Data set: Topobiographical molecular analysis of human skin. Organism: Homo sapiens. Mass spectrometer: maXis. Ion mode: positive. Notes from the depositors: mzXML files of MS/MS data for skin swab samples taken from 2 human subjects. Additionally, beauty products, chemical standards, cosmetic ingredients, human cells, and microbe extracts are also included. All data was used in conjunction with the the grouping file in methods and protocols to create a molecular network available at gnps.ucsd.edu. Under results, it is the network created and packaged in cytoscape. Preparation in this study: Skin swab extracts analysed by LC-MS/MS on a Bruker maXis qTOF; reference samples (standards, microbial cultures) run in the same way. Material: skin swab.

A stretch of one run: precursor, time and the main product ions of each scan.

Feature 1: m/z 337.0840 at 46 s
111.118:38 116.052:36 135.114:38 136.121:40 137.130:36 152.020:42 166.089:43 174.891:36 186.122:36 188.112:43 193.116:55 195.211:42 205.915:40 207.209:40 212.196:36 232.962:36 239.966:36 243.050:38 246.902:36 247.956:47 250.964:42 255.111:42 257.252:57 260.056:45 269.219:42 271.851:51 276.916:45 298.884:45 302.884:43 303.292:62 311.372:45 317.306:40 319.081:36 320.300:40 321.314:100 322.310:38

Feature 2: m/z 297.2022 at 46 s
95.083:13 97.062:7 105.067:8 107.085:8 109.103:7 111.077:6 117.091:7 119.087:7 121.067:9 123.116:11 125.097:8 127.147:7 133.097:8 137.131:7 151.019:7 153.126:7 153.983:8 155.179:12 159.082:7 159.132:9 161.019:7 169.157:7 177.128:25 187.168:7 197.032:7 201.127:7 208.212:7 230.165:7 237.218:7 239.236:26 240.237:14 241.159:15 257.246:100 258.249:18 268.912:7 275.258:60

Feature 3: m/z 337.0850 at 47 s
95.084:75 97.064:72 111.117:61 116.054:53 125.092:61 135.116:72 140.982:75 170.150:97 181.154:64 188.069:61 209.131:61 242.982:61 257.245:78 261.955:72 271.956:58 278.939:42 304.301:50 319.073:53 321.319:100 335.159:47

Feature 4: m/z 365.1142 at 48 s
105.026:45 107.049:40 116.052:100 149.018:43 168.971:57 197.157:53 200.234:66 203.032:47 233.120:43 243.101:68 281.004:45 285.273:49 299.110:40 303.294:30 307.061:43 324.029:45 327.326:45

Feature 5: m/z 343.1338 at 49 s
105.032:45 106.037:6 117.069:5 133.086:7 163.074:100 164.076:19 170.974:6 183.099:8 193.113:5 206.983:6 213.048:5 305.919:6 325.003:6 326.016:6 341.336:6

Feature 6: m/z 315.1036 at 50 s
105.032:58 105.143:6 106.038:5 114.104:6 119.087:7 129.088:9 149.059:100 150.061:14 177.087:6 178.089:7 190.122:6 191.003:10 211.108:6 211.981:6 231.060:10 271.222:7 273.259:7 275.023:6 281.154:8 290.959:7 299.059:8

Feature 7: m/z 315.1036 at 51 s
93.071:6 105.032:34 106.072:5 146.074:5 149.058:100 150.063:13 150.898:5 151.996:6 157.082:6 172.115:5 174.108:5 179.179:4 189.166:5 195.094:4 198.135:6 209.114:4 227.034:5 228.995:5 237.003:5 241.960:4 255.053:4 258.251:5 258.964:4 279.197:5 280.231:5 300.163:5 300.277:4

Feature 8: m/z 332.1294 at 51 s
105.032:25 106.037:5 149.058:100 150.062:15 191.181:4

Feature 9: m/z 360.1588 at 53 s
105.032:32 106.035:4 116.053:6 163.074:100 164.077:16

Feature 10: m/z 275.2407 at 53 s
99.985:5 103.074:10 105.029:8 105.069:7 107.080:7 111.079:7 111.117:5 116.049:7 125.101:5 125.896:5 131.102:6 132.955:5 135.123:7 139.105:6 140.908:7 145.117:6 159.140:5 177.163:6 186.934:7 202.189:5 205.117:5 235.170:6 257.247:100 258.252:24

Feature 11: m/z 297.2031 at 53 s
93.069:4 101.055:5 105.039:5 109.099:9 117.089:5 121.061:9 126.947:4 137.134:4 139.110:5 139.149:4 141.112:4 149.052:4 149.130:6 153.125:5 154.128:4 158.071:4 159.135:5 163.145:5 167.141:4 174.155:6 177.125:8 179.019:5 229.159:5 229.793:5 237.218:4 239.238:18 241.156:15 257.244:100 258.251:10 268.886:4 275.253:36 276.256:11 279.232:4 280.151:4 280.994:4 283.168:5

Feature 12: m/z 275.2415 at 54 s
103.072:15 117.090:12 123.119:8 125.093:7 139.114:8 139.139:7 140.117:6 140.911:8 151.139:7 163.150:13 164.833:7 174.106:8 177.158:9 181.113:6 187.162:7 188.175:7 191.173:6 195.173:5 201.180:8 204.127:9 204.929:7 207.146:8 209.183:9 211.128:7 237.217:9 239.126:7 253.981:8 257.245:100 258.248:11 259.258:15

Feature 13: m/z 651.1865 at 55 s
105.031:6 133.979:6 197.032:6 325.143:5 337.103:100 338.107:22 339.112:9 365.128:10 398.245:6 416.190:6 454.965:6 455.079:5 483.953:6

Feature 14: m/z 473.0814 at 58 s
116.050:10 117.055:4 119.085:4 130.164:6 145.064:5 146.098:5 158.153:6 172.114:100 173.118:14 174.110:6 189.095:5 197.079:5 233.059:5 233.126:5 237.058:5 263.921:5 267.974:5 277.155:5 304.210:6 337.103:4 338.103:4 341.229:4 347.124:5 349.227:5 368.177:6 388.972:5 399.082:5 401.027:6 404.218:4 405.171:5 413.262:5 414.059:4 424.087:4 430.387:4 439.130:5 453.850:5

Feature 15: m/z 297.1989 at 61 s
95.080:4 97.101:4 112.918:4 117.069:4 119.082:5 121.069:6 121.102:7 124.116:4 125.137:5 131.105:4 135.114:7 145.124:6 149.134:4 157.118:4 160.137:4 163.147:5 167.102:5 167.138:8 173.146:4 177.126:6 187.166:4 207.038:4 219.203:4 224.019:4 237.221:9 239.236:15 241.157:11 242.165:4 257.244:100 258.248:11 262.016:4 275.257:22 276.265:6 279.197:4 293.242:4 294.756:5

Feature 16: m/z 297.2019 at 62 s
88.042:4 95.088:5 103.072:7 115.077:5 117.089:5 118.097:5 121.100:5 123.113:7 125.132:4 131.080:5 131.107:4 149.117:5 149.134:4 159.137:5 169.152:4 173.150:4 177.129:14 191.177:5 195.169:7 204.934:5 212.978:4 219.194:5 229.010:5 229.156:9 231.172:9 238.227:5 239.235:27 241.156:19 257.245:100 258.187:5 258.249:18 265.213:5 275.256:39 276.262:4 281.064:4 289.268:4

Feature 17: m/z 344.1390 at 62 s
96.995:5 105.033:41 106.038:5 107.035:6 115.051:5 121.061:6 146.069:6 163.005:5 163.074:100 164.077:15 165.088:7 173.098:7 208.921:7 213.132:6 239.140:10 300.136:5 322.903:5 327.154:7 342.369:5

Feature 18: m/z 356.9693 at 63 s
105.032:34 107.070:6 116.053:7 152.015:8 155.060:6 163.074:100 163.145:6 168.978:11 169.977:5 183.015:6 187.965:6 221.130:6 221.971:7 230.004:6 233.958:5 245.015:6 255.136:6 260.248:5 261.064:6 273.134:6 291.044:19 292.050:6 293.041:13 319.098:6 319.166:7 332.218:6 337.023:8 338.005:6 343.151:20 343.326:6 354.992:16 355.069:4 355.281:10

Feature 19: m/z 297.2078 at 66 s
99.112:6 101.055:7 103.073:11 107.082:6 109.101:7 121.098:7 123.113:6 131.086:6 131.104:7 135.076:7 138.100:6 139.120:7 153.071:7 155.137:6 163.074:6 166.086:6 181.167:6 187.164:12 189.136:7 196.178:7 198.121:7 227.145:6 237.034:6 237.225:6 239.234:23 240.233:9 241.154:8 242.157:11 249.995:7 257.245:100 257.305:6 258.248:25 275.257:54 279.222:6 290.284:6 295.148:7

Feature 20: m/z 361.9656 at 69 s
105.031:37 116.052:26 163.074:100 164.077:15 213.219:3 219.999:3 288.235:3

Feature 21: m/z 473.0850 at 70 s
107.047:13 116.051:18 118.048:7 123.117:6 130.155:6 133.081:7 163.071:6 164.070:7 165.004:5 172.114:100 173.117:15 177.040:7 179.006:7 212.207:5 215.026:6 219.990:6 240.792:7 250.064:7 261.108:8 263.040:6 265.104:6 269.202:7 291.190:6 297.044:6 298.032:5 303.199:6 337.098:14 338.112:10 365.127:5 370.351:7 385.224:6 397.040:6 413.161:7 439.334:7

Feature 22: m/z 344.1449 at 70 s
92.059:5 105.031:39 105.067:9 106.032:11 113.077:8 117.000:6 121.064:6 136.932:5 143.081:6 163.074:100 164.078:5 206.040:7 213.125:6 239.146:13 250.993:6 269.920:6 274.187:7 275.057:5 278.095:6 285.279:7

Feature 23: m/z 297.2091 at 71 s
95.084:6 97.101:13 109.104:5 111.117:11 117.067:5 119.085:6 119.102:5 121.096:6 125.099:7 127.144:5 131.066:5 131.109:5 142.157:5 153.017:5 153.126:5 168.963:5 173.093:6 173.154:5 177.119:5 181.017:5 184.023:6 191.146:6 225.041:5 239.231:16 240.240:10 241.159:22 247.247:6 251.153:6 257.247:100 258.248:26 259.022:6 263.908:6 275.258:28 276.258:6 278.138:5 281.057:5

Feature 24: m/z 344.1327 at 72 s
105.033:18 106.038:6 110.107:3 115.053:3 130.080:3 139.034:3 159.079:3 163.074:100 164.076:8 165.078:3 171.078:3 173.094:5 213.125:4 267.268:4

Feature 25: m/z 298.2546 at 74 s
95.086:10 97.062:6 101.057:6 103.071:5 109.102:9 111.081:5 121.065:5 121.085:5 125.100:6 135.117:6 140.114:5 141.161:5 142.948:5 150.105:7 163.150:6 165.126:5 165.170:6 171.076:5 173.149:8 181.105:6 195.212:5 202.189:5 225.091:5 239.236:15 240.240:9 241.158:13 242.164:7 248.087:5 257.115:5 257.245:100 258.247:38 275.256:38 276.232:6 276.262:9 286.163:6 289.259:5

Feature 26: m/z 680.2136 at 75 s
151.061:7 242.888:8 271.995:7 274.918:6 280.071:6 337.101:66 338.103:18 357.242:7 365.134:100 366.135:28 367.141:5 378.124:6 427.106:7 623.950:7

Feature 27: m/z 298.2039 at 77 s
95.082:5 97.101:4 107.084:5 123.079:5 123.118:8 124.118:6 125.094:6 125.134:4 129.088:5 133.097:5 147.077:5 147.116:5 151.139:5 159.137:5 163.148:5 165.162:7 177.124:11 178.132:5 195.169:5 198.096:5 202.944:6 209.062:5 221.224:4 227.181:5 238.171:4 239.166:6 239.234:23 240.240:8 241.157:19 242.162:11 257.245:100 258.250:14 275.155:5 275.257:31 276.264:12 278.911:5

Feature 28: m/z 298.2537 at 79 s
93.067:4 106.037:5 117.067:5 117.090:7 121.063:5 123.117:4 125.094:5 128.061:6 129.084:4 131.107:4 133.102:7 142.079:5 143.083:5 145.126:6 153.047:4 153.128:4 162.848:4 167.146:5 177.125:5 191.190:4 214.045:5 220.226:5 237.223:4 239.237:21 240.239:7 241.159:9 246.927:4 255.183:5 257.244:100 258.251:23 268.824:5 271.910:4 275.257:31 276.262:8 283.034:4 286.156:5

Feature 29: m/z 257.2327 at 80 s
97.103:48 103.073:100 105.030:30 109.100:32 114.045:38 117.092:40 123.110:45 131.108:48 135.116:52 139.113:32 143.102:52 149.113:36 149.132:77 154.131:34 159.134:47 163.073:67 163.148:30 164.080:32 173.155:32 174.098:30 181.155:32 182.156:30 187.169:93 195.169:36 197.093:37 198.189:38 201.182:58 202.182:34 205.180:60 209.123:33 219.204:68 227.046:30 227.157:38 231.947:33 233.213:36 237.223:64

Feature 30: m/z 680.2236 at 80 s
270.918:6 321.137:6 331.212:8 337.102:49 338.105:22 339.114:10 365.134:100 365.926:6 366.137:28 367.138:4 386.982:6 413.149:6 443.009:6 584.261:7 603.242:6 614.437:6
